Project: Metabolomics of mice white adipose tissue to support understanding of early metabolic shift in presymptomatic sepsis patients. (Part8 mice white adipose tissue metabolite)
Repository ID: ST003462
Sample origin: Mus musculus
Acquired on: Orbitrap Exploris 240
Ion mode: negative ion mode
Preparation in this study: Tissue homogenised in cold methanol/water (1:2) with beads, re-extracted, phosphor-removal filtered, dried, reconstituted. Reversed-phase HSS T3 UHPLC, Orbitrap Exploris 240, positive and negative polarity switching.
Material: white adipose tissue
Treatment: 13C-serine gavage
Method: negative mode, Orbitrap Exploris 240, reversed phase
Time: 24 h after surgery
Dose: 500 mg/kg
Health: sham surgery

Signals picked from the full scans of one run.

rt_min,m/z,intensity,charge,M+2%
1.18,143.952,5.7e5,-,-
1.18,196.028,5.1e5,-,-
1.18,175.942,4.4e5,-,-
1.19,195.051,4.6e6,1,-
1.19,146.065,4.8e5,-,-
1.20,118.051,1.6e6,1,-
1.20,175.072,5.1e5,-,-
1.21,165.041,2.3e6,1,-
1.21,245.043,2.0e6,1,3
1.21,173.104,1.4e6,1,-
1.21,219.062,1.1e6,1,-
1.23,146.046,1.1e7,1,1
1.23,302.101,9.7e6,1,2
1.23,242.080,4.7e6,1,1
1.23,403.149,8.9e5,1,-
1.23,128.035,8.4e5,1,-
1.23,151.077,6.6e5,1,-
1.24,205.083,4.7e5,1,-
1.25,126.905,4.4e6,-,-
1.25,224.804,1.6e6,-,-
1.25,226.801,1.2e6,-,-
1.25,316.739,5.0e5,-,-
1.25,232.094,4.3e5,1,-
1.26,162.839,2.3e6,-,-
1.26,160.842,2.2e6,-,-
1.26,215.033,1.3e6,1,34
1.26,68.996,9.3e5,-,-
1.26,275.054,9.1e5,1,32
1.26,164.836,7.2e5,-,-
1.28,203.068,1.2e6,-,-
1.28,179.056,6.0e5,1,-
1.30,239.115,4.3e5,1,-
1.31,160.842,2.2e6,1,98
1.31,164.836,7.0e5,1,10
1.31,125.873,5.5e5,1,63
1.31,207.837,5.4e5,-,-
1.31,215.869,5.3e5,-,-
1.31,205.840,5.2e5,-,-
1.33,273.911,1.8e6,-,-
1.33,275.907,1.1e6,-,-
1.33,197.808,1.1e6,-,-
1.33,195.811,8.4e5,-,-
1.33,199.805,4.8e5,-,-
1.34,334.076,2.5e6,1,3
1.34,220.083,4.2e5,1,-
1.35,185.022,7.5e6,1,1
1.35,256.059,6.7e6,1,32
1.35,309.887,2.4e6,1,64
1.35,406.112,1.7e6,1,-
1.35,345.864,9.0e5,1,94
1.35,283.078,8.2e5,1,2
1.37,215.905,1.0e6,-,-
1.37,217.902,6.5e5,-,-
1.37,179.928,4.4e5,-,-
1.38,68.996,1.2e6,-,-
1.38,300.040,4.7e5,1,-
1.39,132.868,1.1e6,-,-
1.39,134.865,9.5e5,-,-
1.39,215.160,7.7e5,1,-
1.39,189.088,5.2e5,-,-
1.40,206.103,4.8e5,-,-
1.44,217.866,4.8e5,-,-
1.46,344.947,5.9e5,1,62
1.47,256.059,2.9e6,1,32
1.47,334.076,2.3e6,1,2
1.47,220.083,5.9e5,1,-
1.47,283.078,5.1e5,1,-
1.50,178.978,8.3e5,-,-
1.50,206.973,7.4e5,1,-
1.50,273.910,4.5e5,-,-
1.52,225.897,8.8e5,1,-
1.52,215.869,8.4e5,-,-
1.52,125.873,7.2e5,-,-
1.52,135.902,7.0e5,1,31
1.52,155.874,6.0e5,-,-
1.52,127.870,4.4e5,-,-
1.52,157.872,4.3e5,-,-
1.55,88.040,5.3e6,1,-
1.55,217.083,4.1e6,-,-
1.55,425.081,2.9e6,1,8
1.55,130.062,1.8e6,1,-
1.55,189.088,1.3e6,-,-
1.55,533.106,9.8e5,-,-
1.55,243.028,9.3e5,-,-
1.55,216.099,5.7e5,-,-
1.56,305.013,7.0e6,1,2
1.56,173.009,6.7e6,1,1
1.56,112.986,5.5e6,1,-
1.56,99.009,2.8e6,1,-
1.56,129.019,1.4e6,1,-
1.56,191.020,1.4e6,1,-
1.56,247.094,1.2e6,-,-
1.56,142.999,1.2e6,1,-
1.56,111.009,1.0e6,1,-
1.56,208.986,8.2e5,1,31
1.56,112.988,7.4e5,1,-
1.56,287.002,6.9e5,1,-
1.56,71.014,5.8e5,1,-
1.56,202.079,4.4e5,-,-
1.56,85.030,4.2e5,-,-
1.57,226.996,1.2e7,1,33
1.57,347.025,2.4e6,1,4
1.57,365.036,1.3e6,1,4
1.57,254.015,7.8e5,1,-
1.59,166.018,8.6e5,1,4
1.59,315.885,6.6e5,-,-
1.60,133.014,1.5e6,1,-
1.63,275.089,5.0e5,1,-
1.67,125.873,6.9e5,-,-
1.71,100.934,6.0e5,-,-
1.72,125.873,1.4e6,1,62
1.72,205.840,6.3e5,-,-
1.72,207.837,6.1e5,1,33
1.74,215.868,1.6e6,1,66
1.74,197.902,4.1e5,-,-
1.78,235.926,1.5e6,1,2
1.82,322.045,6.0e5,1,-
1.83,332.068,1.4e6,-,-
1.83,260.994,9.4e5,-,-
1.83,68.996,6.3e5,-,-
1.83,226.996,4.4e5,1,36
1.84,145.931,1.5e6,1,1
1.89,323.029,2.5e6,1,2
1.91,203.104,6.7e5,1,-
1.92,206.973,9.0e5,-,-
1.93,178.978,9.2e5,-,-
1.96,132.868,5.1e5,-,-
1.96,134.865,4.4e5,-,-
1.97,317.937,4.9e5,1,65
2.02,207.837,5.8e5,1,30
2.02,205.840,5.3e5,-,-
2.03,225.897,1.6e6,1,31
2.03,215.869,1.5e6,1,65
2.03,135.902,1.3e6,1,30
2.03,125.873,1.2e6,-,-
2.03,127.870,8.1e5,-,-
2.04,207.931,4.9e5,1,2
2.08,89.024,1.5e7,1,1
2.08,243.968,2.5e6,-,-
2.08,171.947,4.4e5,-,-
2.08,173.962,4.1e5,-,-
2.09,231.967,2.8e6,1,2
2.09,186.046,6.2e5,1,35
2.09,68.996,6.1e5,-,-
2.10,187.042,2.4e6,1,1
2.10,232.976,4.5e5,-,-
2.11,231.099,1.1e6,1,-
2.12,178.920,5.7e5,1,30
2.14,132.868,4.7e5,-,-
2.16,244.130,6.6e5,1,-
2.21,217.119,4.5e5,1,-
2.24,306.050,5.2e5,1,-
2.26,100.934,7.6e5,-,-
2.31,225.897,1.7e6,-,-
2.31,135.902,1.5e6,1,-
2.31,125.873,1.3e6,-,-
2.31,127.870,8.9e5,1,14
2.31,227.894,5.8e5,-,-
2.31,197.902,4.6e5,-,-
2.33,178.978,9.1e5,-,-
2.33,292.966,6.8e5,-,-
2.33,132.868,5.1e5,-,-
2.33,134.865,4.2e5,-,-
2.35,137.899,4.7e5,1,-
2.37,135.902,1.5e6,-,-
2.38,215.868,1.5e6,1,63
2.38,125.873,1.3e6,1,-
2.38,205.840,5.2e5,-,-
2.38,207.837,4.8e5,-,-
2.46,147.030,4.5e5,1,-
2.47,306.076,1.0e7,1,9
2.47,231.932,2.0e6,-,-
2.47,187.942,1.5e6,-,-
2.47,359.996,4.6e5,1,-
2.47,666.072,4.6e5,-,-
2.49,68.996,7.7e5,1,-
2.50,111.020,6.1e5,1,-
2.51,135.902,5.9e5,-,-
2.52,125.873,4.4e5,-,-
2.55,100.934,1.1e6,-,-
2.55,129.936,4.8e5,-,-
2.62,262.929,6.1e5,1,32
2.62,252.900,5.4e5,1,68
2.63,128.035,6.9e5,1,-
2.74,145.931,1.6e6,-,-
2.74,137.899,5.2e5,-,-
2.78,125.873,1.5e6,1,65
2.78,100.934,4.1e5,-,-
2.86,287.926,7.5e5,1,59
2.86,297.955,4.2e5,1,28
3.08,187.109,5.5e5,1,-
3.15,127.870,9.3e5,-,-
3.17,125.873,1.4e6,-,-
3.21,145.931,1.6e6,-,-
3.34,132.868,4.1e5,-,-
3.44,225.897,2.2e6,-,-
3.44,145.931,1.6e6,-,-
3.44,125.873,1.4e6,-,-
3.44,217.866,1.2e6,-,-
3.44,127.870,9.6e5,-,-
3.44,227.894,7.0e5,-,-
3.44,207.837,5.6e5,-,-
3.49,135.902,1.7e6,-,-
3.49,137.899,5.4e5,-,-
3.50,215.868,1.9e6,-,-
3.50,125.873,1.5e6,-,-
3.51,205.840,5.4e5,-,-
3.53,197.902,5.6e5,-,-
3.63,137.899,5.5e5,-,-
3.69,100.934,6.7e5,-,-
3.77,167.021,3.0e6,1,-
3.79,165.005,8.9e5,1,-
3.83,145.931,2.0e6,-,-
3.83,275.010,8.1e5,-,-
3.83,68.996,4.9e5,-,-
3.90,127.870,8.3e5,-,-
3.98,135.902,1.7e6,-,-
3.99,145.931,2.1e6,-,-
4.02,380.224,2.0e6,1,3
4.02,285.073,1.9e6,-,-
4.02,426.230,1.2e6,1,3
4.02,68.996,6.2e5,-,-
4.02,286.081,6.0e5,1,6
4.02,241.083,4.1e5,-,-
4.03,379.218,5.4e5,-,-
4.12,235.926,2.4e6,1,2
4.12,225.897,2.3e6,1,31
4.12,135.902,1.8e6,1,32
4.12,215.869,1.5e6,1,64
4.12,125.873,1.4e6,-,-
4.12,127.870,8.4e5,1,16
4.12,207.931,7.9e5,1,2
4.12,197.902,5.2e5,-,-
4.12,207.837,4.3e5,-,-
4.12,205.840,4.3e5,-,-
4.16,145.931,2.7e6,-,-
4.18,275.010,2.4e6,-,-
4.18,68.996,6.3e5,-,-
4.19,360.099,4.9e6,1,2
4.19,406.104,2.1e6,1,3
4.19,231.020,1.0e6,1,-
4.19,316.109,9.0e5,1,-
4.19,491.194,8.4e5,1,4
4.19,265.989,5.0e5,1,30
4.19,445.188,4.2e5,1,-
4.20,276.018,9.2e5,1,4
4.20,474.092,4.8e5,1,4
4.23,68.996,7.2e5,-,-
4.28,135.031,2.8e6,1,-
4.28,206.973,8.6e5,-,-
4.36,225.897,1.7e6,1,33
4.36,215.869,1.2e6,-,-
4.36,125.873,9.5e5,-,-
4.36,217.866,7.5e5,-,-
4.36,127.870,6.2e5,1,16
4.37,137.036,4.5e5,1,-
4.41,217.119,1.9e6,1,-
4.41,68.996,1.1e6,1,-
4.41,180.067,6.9e5,1,-
4.41,324.989,5.3e5,-,-
4.41,267.099,4.7e5,1,-
4.43,286.189,4.6e5,1,-
4.46,225.897,1.1e6,-,-
4.46,135.902,8.6e5,1,30
4.46,215.869,6.4e5,-,-
4.46,219.081,6.0e5,1,-
4.46,125.873,5.4e5,1,61
4.46,217.866,4.3e5,-,-
4.50,332.146,6.9e5,-,-
4.50,346.056,5.3e5,1,-
4.51,611.145,1.3e7,1,24
4.51,277.086,3.0e6,-,-
4.51,231.932,2.5e6,-,-
4.51,187.942,2.0e6,-,-
4.51,191.020,1.0e6,-,-
4.51,665.064,9.4e5,1,38
4.51,67.906,5.5e5,-,-
4.51,360.141,5.2e5,-,-
4.54,68.996,7.8e5,-,-
4.54,135.902,5.9e5,-,-
4.55,151.026,9.6e6,1,-
4.55,245.114,1.0e6,1,-
4.55,265.019,4.7e5,1,-
4.57,235.926,1.7e6,-,-
4.57,225.897,9.4e5,-,-
4.57,207.931,4.6e5,-,-
4.59,258.146,4.6e5,-,-
4.60,367.927,1.7e6,1,56
4.60,377.956,1.2e6,1,31
4.60,231.135,8.3e5,1,-
4.61,243.062,1.2e7,1,1
4.61,357.055,8.8e6,1,2
4.61,279.039,6.6e6,1,33
4.61,112.986,5.3e6,1,-
4.61,306.058,1.9e6,1,-
4.61,387.985,1.7e6,1,3
4.61,289.068,1.7e6,1,-
4.61,342.987,4.2e5,-,-
4.61,200.056,4.2e5,-,-
4.62,219.081,4.3e5,-,-
4.64,330.061,6.1e5,1,-
4.66,245.114,1.4e6,1,-
4.68,258.146,1.2e6,1,-
4.70,320.065,3.2e6,1,-
4.72,68.996,1.1e6,-,-
4.72,178.978,9.1e5,-,-
4.73,215.868,7.4e5,-,-
4.73,125.873,6.4e5,1,64
4.73,217.866,4.7e5,1,17
4.73,132.868,4.3e5,-,-
4.76,231.135,1.8e6,1,-
4.79,298.070,4.9e5,-,-
4.80,321.049,1.8e6,1,-
4.81,337.044,4.7e6,1,2
4.86,277.086,4.1e5,1,4
4.90,145.931,1.5e6,1,-
4.90,225.897,1.4e6,1,30
4.90,135.902,1.3e6,1,30
4.90,215.868,9.8e5,1,63
4.90,125.873,8.1e5,1,62
4.93,259.130,8.5e5,1,-
5.00,68.996,8.3e5,-,-
5.01,201.124,1.9e6,1,-
5.01,346.047,6.7e5,1,-
5.01,320.092,6.1e5,1,10
5.01,336.018,6.0e5,1,34
5.02,286.189,5.6e5,1,-
5.04,259.130,2.9e6,1,-
5.05,325.108,3.6e7,1,4
5.05,267.073,3.2e7,1,2
5.05,381.066,6.1e6,1,3
5.05,112.986,5.1e6,1,-
5.05,535.155,3.3e6,1,-
5.05,330.069,1.2e6,1,-
5.05,303.050,8.6e5,1,34
5.05,202.079,7.3e5,1,-
5.05,413.004,5.4e5,1,25
5.06,360.071,1.2e6,1,-
5.06,411.996,4.5e5,-,-
5.07,391.938,4.6e5,1,63
5.10,625.161,5.6e5,1,21
5.12,135.902,6.0e5,-,-
5.12,187.109,5.5e5,1,-
5.12,282.084,4.3e5,-,-
5.13,201.124,1.7e6,1,-
5.14,346.056,4.3e5,1,-
5.15,309.113,4.5e6,1,4
5.15,398.001,7.0e5,1,33
5.15,278.115,4.3e5,-,-
5.18,339.087,4.7e5,-,-
5.19,251.079,4.4e6,1,-
5.19,68.996,9.7e5,-,-
5.19,396.001,6.6e5,1,-
5.19,385.972,5.0e5,1,28
5.19,375.943,4.3e5,1,65
5.20,251.104,6.4e5,1,-
5.22,360.071,2.5e6,1,-
5.24,187.109,1.7e6,1,-
5.25,266.090,2.7e6,1,-
5.29,215.868,4.3e5,-,-
5.30,251.104,1.3e6,1,-
5.32,215.140,2.4e6,1,-
5.33,68.996,9.6e5,-,-
5.34,283.068,1.0e7,1,2
5.34,628.153,2.7e6,-,-
5.34,397.061,1.1e6,1,-
5.35,344.076,8.3e6,1,1
5.35,360.072,6.5e5,1,-
5.35,309.110,5.9e5,1,-
5.37,292.130,5.3e5,1,-
5.38,380.082,4.2e5,1,-
5.43,335.065,3.3e6,1,2
5.43,265.119,7.9e5,1,-
5.44,459.930,4.5e5,1,64
5.46,341.084,5.3e6,1,8
5.47,279.099,6.9e5,1,-
5.48,206.973,9.5e5,-,-
5.48,225.897,8.6e5,-,-
5.48,135.902,7.6e5,1,31
5.48,162.839,5.0e5,-,-
5.48,160.842,4.9e5,-,-
5.48,215.868,4.9e5,-,-
5.48,125.873,4.4e5,-,-
5.50,317.044,1.6e6,-,-
5.51,444.168,3.2e6,1,8
5.51,490.174,1.8e6,1,5
5.51,308.023,7.4e5,-,-
5.51,272.125,5.5e5,-,-
5.52,172.122,3.8e6,1,-
5.52,231.932,2.2e6,-,-
5.52,187.942,1.8e6,-,-
5.52,617.298,1.3e6,1,-
5.52,414.212,1.3e6,1,6
5.52,318.052,1.2e6,1,5
5.52,304.079,9.5e5,1,-
5.52,662.158,8.8e5,1,-
5.52,640.253,6.8e5,1,10
5.52,202.079,5.9e5,1,-
5.52,461.220,5.6e5,1,-
5.52,435.147,4.6e5,-,-
